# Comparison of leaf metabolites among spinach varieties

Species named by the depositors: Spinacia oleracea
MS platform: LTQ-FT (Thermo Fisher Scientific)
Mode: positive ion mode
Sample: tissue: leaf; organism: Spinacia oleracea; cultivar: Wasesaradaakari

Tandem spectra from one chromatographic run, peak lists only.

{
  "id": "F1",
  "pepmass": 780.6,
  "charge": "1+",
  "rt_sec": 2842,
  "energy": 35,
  "data": [
  {"mz": 309.5, "intensity": 16},
  {"mz": 317.4, "intensity": 57},
  {"mz": 377.0, "intensity": 48},
  {"mz": 464.2, "intensity": 19},
  {"mz": 489.6, "intensity": 11},
  {"mz": 500.4, "intensity": 100},
  {"mz": 502.3, "intensity": 21},
  {"mz": 520.4, "intensity": 45},
  {"mz": 524.6, "intensity": 6},
  {"mz": 569.7, "intensity": 8},
  {"mz": 587.6, "intensity": 12},
  {"mz": 599.6, "intensity": 9},
  {"mz": 610.2, "intensity": 32},
  {"mz": 611.2, "intensity": 24},
  {"mz": 613.4, "intensity": 28},
  {"mz": 617.3, "intensity": 22},
  {"mz": 660.1, "intensity": 51},
  {"mz": 697.6, "intensity": 6},
  {"mz": 719.3, "intensity": 16},
  {"mz": 721.4, "intensity": 29},
  {"mz": 735.1, "intensity": 34},
  {"mz": 762.4, "intensity": 38}
]
}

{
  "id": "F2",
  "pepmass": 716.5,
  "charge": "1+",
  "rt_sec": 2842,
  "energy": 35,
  "data": [
  {"mz": 575.4, "intensity": 100}
]
}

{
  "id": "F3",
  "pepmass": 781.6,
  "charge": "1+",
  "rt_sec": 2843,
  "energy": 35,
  "data": [
  {"mz": 363.1, "intensity": 13},
  {"mz": 438.4, "intensity": 48},
  {"mz": 460.4, "intensity": 24},
  {"mz": 476.3, "intensity": 8},
  {"mz": 499.2, "intensity": 60},
  {"mz": 500.3, "intensity": 81},
  {"mz": 502.3, "intensity": 52},
  {"mz": 503.1, "intensity": 19},
  {"mz": 521.3, "intensity": 51},
  {"mz": 583.1, "intensity": 11},
  {"mz": 596.4, "intensity": 13},
  {"mz": 597.9, "intensity": 13},
  {"mz": 609.5, "intensity": 9},
  {"mz": 618.9, "intensity": 19},
  {"mz": 621.0, "intensity": 17},
  {"mz": 669.6, "intensity": 14},
  {"mz": 683.6, "intensity": 53},
  {"mz": 714.5, "intensity": 100},
  {"mz": 722.4, "intensity": 60},
  {"mz": 738.5, "intensity": 10}
]
}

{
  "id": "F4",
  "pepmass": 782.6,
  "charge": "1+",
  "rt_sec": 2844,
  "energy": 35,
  "data": [
  {"mz": 443.7, "intensity": 9},
  {"mz": 500.3, "intensity": 26},
  {"mz": 502.3, "intensity": 100},
  {"mz": 503.6, "intensity": 13},
  {"mz": 504.3, "intensity": 22},
  {"mz": 518.5, "intensity": 22},
  {"mz": 519.7, "intensity": 7},
  {"mz": 520.4, "intensity": 21},
  {"mz": 522.1, "intensity": 25},
  {"mz": 599.3, "intensity": 8}
]
}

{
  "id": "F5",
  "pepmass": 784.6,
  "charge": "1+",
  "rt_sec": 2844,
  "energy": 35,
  "data": [
  {"mz": 317.2, "intensity": 6},
  {"mz": 337.3, "intensity": 11},
  {"mz": 364.6, "intensity": 13},
  {"mz": 469.0, "intensity": 7},
  {"mz": 471.0, "intensity": 12},
  {"mz": 472.4, "intensity": 19},
  {"mz": 485.3, "intensity": 21},
  {"mz": 501.3, "intensity": 44},
  {"mz": 502.4, "intensity": 100},
  {"mz": 503.6, "intensity": 77},
  {"mz": 504.6, "intensity": 30},
  {"mz": 505.6, "intensity": 9},
  {"mz": 506.3, "intensity": 18},
  {"mz": 518.6, "intensity": 9},
  {"mz": 519.8, "intensity": 29},
  {"mz": 521.2, "intensity": 30},
  {"mz": 522.0, "intensity": 15},
  {"mz": 523.2, "intensity": 26},
  {"mz": 525.1, "intensity": 11},
  {"mz": 575.3, "intensity": 6},
  {"mz": 599.4, "intensity": 11},
  {"mz": 601.5, "intensity": 18},
  {"mz": 614.3, "intensity": 6},
  {"mz": 643.4, "intensity": 27},
  {"mz": 644.1, "intensity": 18},
  {"mz": 645.0, "intensity": 8},
  {"mz": 658.8, "intensity": 14},
  {"mz": 761.6, "intensity": 9}
]
}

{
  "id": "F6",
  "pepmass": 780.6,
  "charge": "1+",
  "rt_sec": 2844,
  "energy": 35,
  "data": [
  {"mz": 223.1, "intensity": 31},
  {"mz": 237.4, "intensity": 16},
  {"mz": 310.4, "intensity": 32},
  {"mz": 313.2, "intensity": 79},
  {"mz": 336.4, "intensity": 35},
  {"mz": 350.2, "intensity": 24},
  {"mz": 443.2, "intensity": 18},
  {"mz": 463.6, "intensity": 29},
  {"mz": 490.2, "intensity": 29},
  {"mz": 494.5, "intensity": 24},
  {"mz": 500.3, "intensity": 71},
  {"mz": 501.2, "intensity": 21},
  {"mz": 502.3, "intensity": 99},
  {"mz": 518.2, "intensity": 92},
  {"mz": 520.4, "intensity": 35},
  {"mz": 525.6, "intensity": 37},
  {"mz": 568.3, "intensity": 56},
  {"mz": 569.2, "intensity": 29},
  {"mz": 586.4, "intensity": 97},
  {"mz": 595.9, "intensity": 33},
  {"mz": 601.3, "intensity": 28},
  {"mz": 611.2, "intensity": 40},
  {"mz": 619.9, "intensity": 100},
  {"mz": 635.7, "intensity": 21},
  {"mz": 679.6, "intensity": 17},
  {"mz": 721.7, "intensity": 30},
  {"mz": 736.5, "intensity": 38},
  {"mz": 762.9, "intensity": 57}
]
}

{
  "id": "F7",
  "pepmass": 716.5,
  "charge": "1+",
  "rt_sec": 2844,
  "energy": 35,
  "data": [
  {"mz": 575.4, "intensity": 100}
]
}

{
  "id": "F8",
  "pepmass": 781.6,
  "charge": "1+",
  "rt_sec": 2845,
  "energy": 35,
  "data": [
  {"mz": 319.4, "intensity": 5},
  {"mz": 392.3, "intensity": 7},
  {"mz": 439.5, "intensity": 6},
  {"mz": 444.4, "intensity": 42},
  {"mz": 500.1, "intensity": 77},
  {"mz": 500.8, "intensity": 15},
  {"mz": 501.5, "intensity": 6},
  {"mz": 503.0, "intensity": 100},
  {"mz": 503.7, "intensity": 17},
  {"mz": 505.4, "intensity": 12},
  {"mz": 518.3, "intensity": 58},
  {"mz": 519.2, "intensity": 32},
  {"mz": 520.4, "intensity": 17},
  {"mz": 585.4, "intensity": 9},
  {"mz": 606.1, "intensity": 10},
  {"mz": 619.6, "intensity": 12},
  {"mz": 625.3, "intensity": 18},
  {"mz": 669.8, "intensity": 19},
  {"mz": 678.6, "intensity": 11},
  {"mz": 763.4, "intensity": 16}
]
}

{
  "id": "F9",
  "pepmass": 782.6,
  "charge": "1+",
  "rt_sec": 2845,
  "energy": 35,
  "data": [
  {"mz": 312.3, "intensity": 17},
  {"mz": 500.2, "intensity": 100},
  {"mz": 502.4, "intensity": 35},
  {"mz": 504.4, "intensity": 23},
  {"mz": 520.2, "intensity": 64},
  {"mz": 522.2, "intensity": 8},
  {"mz": 556.7, "intensity": 20},
  {"mz": 589.4, "intensity": 18},
  {"mz": 599.7, "intensity": 41},
  {"mz": 719.2, "intensity": 15}
]
}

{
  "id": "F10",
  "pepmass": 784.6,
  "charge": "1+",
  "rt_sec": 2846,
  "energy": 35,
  "data": [
  {"mz": 289.4, "intensity": 45},
  {"mz": 317.1, "intensity": 13},
  {"mz": 326.8, "intensity": 18},
  {"mz": 339.3, "intensity": 15},
  {"mz": 367.0, "intensity": 19},
  {"mz": 387.4, "intensity": 40},
  {"mz": 415.7, "intensity": 30},
  {"mz": 469.4, "intensity": 34},
  {"mz": 485.0, "intensity": 32},
  {"mz": 497.3, "intensity": 21},
  {"mz": 500.3, "intensity": 12},
  {"mz": 501.2, "intensity": 11},
  {"mz": 502.3, "intensity": 99},
  {"mz": 503.2, "intensity": 39},
  {"mz": 504.6, "intensity": 71},
  {"mz": 519.3, "intensity": 49},
  {"mz": 520.4, "intensity": 100},
  {"mz": 521.3, "intensity": 44},
  {"mz": 522.3, "intensity": 31},
  {"mz": 523.3, "intensity": 17},
  {"mz": 525.5, "intensity": 14},
  {"mz": 553.3, "intensity": 16},
  {"mz": 642.7, "intensity": 16},
  {"mz": 643.4, "intensity": 68},
  {"mz": 644.6, "intensity": 25},
  {"mz": 659.3, "intensity": 26},
  {"mz": 672.6, "intensity": 10},
  {"mz": 767.5, "intensity": 34}
]
}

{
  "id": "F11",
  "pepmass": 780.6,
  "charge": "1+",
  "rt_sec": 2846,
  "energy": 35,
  "data": [
  {"mz": 289.4, "intensity": 16},
  {"mz": 303.1, "intensity": 9},
  {"mz": 307.1, "intensity": 15},
  {"mz": 308.2, "intensity": 9},
  {"mz": 353.2, "intensity": 21},
  {"mz": 365.5, "intensity": 10},
  {"mz": 381.9, "intensity": 9},
  {"mz": 427.2, "intensity": 18},
  {"mz": 480.9, "intensity": 10},
  {"mz": 500.5, "intensity": 100},
  {"mz": 502.2, "intensity": 35},
  {"mz": 510.6, "intensity": 9},
  {"mz": 518.5, "intensity": 25},
  {"mz": 520.4, "intensity": 40},
  {"mz": 525.4, "intensity": 14},
  {"mz": 532.2, "intensity": 11},
  {"mz": 567.7, "intensity": 15},
  {"mz": 585.3, "intensity": 24},
  {"mz": 586.4, "intensity": 36},
  {"mz": 587.2, "intensity": 19},
  {"mz": 614.5, "intensity": 9},
  {"mz": 617.7, "intensity": 7},
  {"mz": 640.4, "intensity": 13},
  {"mz": 644.3, "intensity": 18},
  {"mz": 697.3, "intensity": 11},
  {"mz": 720.4, "intensity": 12},
  {"mz": 721.6, "intensity": 10},
  {"mz": 762.2, "intensity": 7}
]
}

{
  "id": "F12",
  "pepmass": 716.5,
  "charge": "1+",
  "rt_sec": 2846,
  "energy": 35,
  "data": [
  {"mz": 575.5, "intensity": 100}
]
}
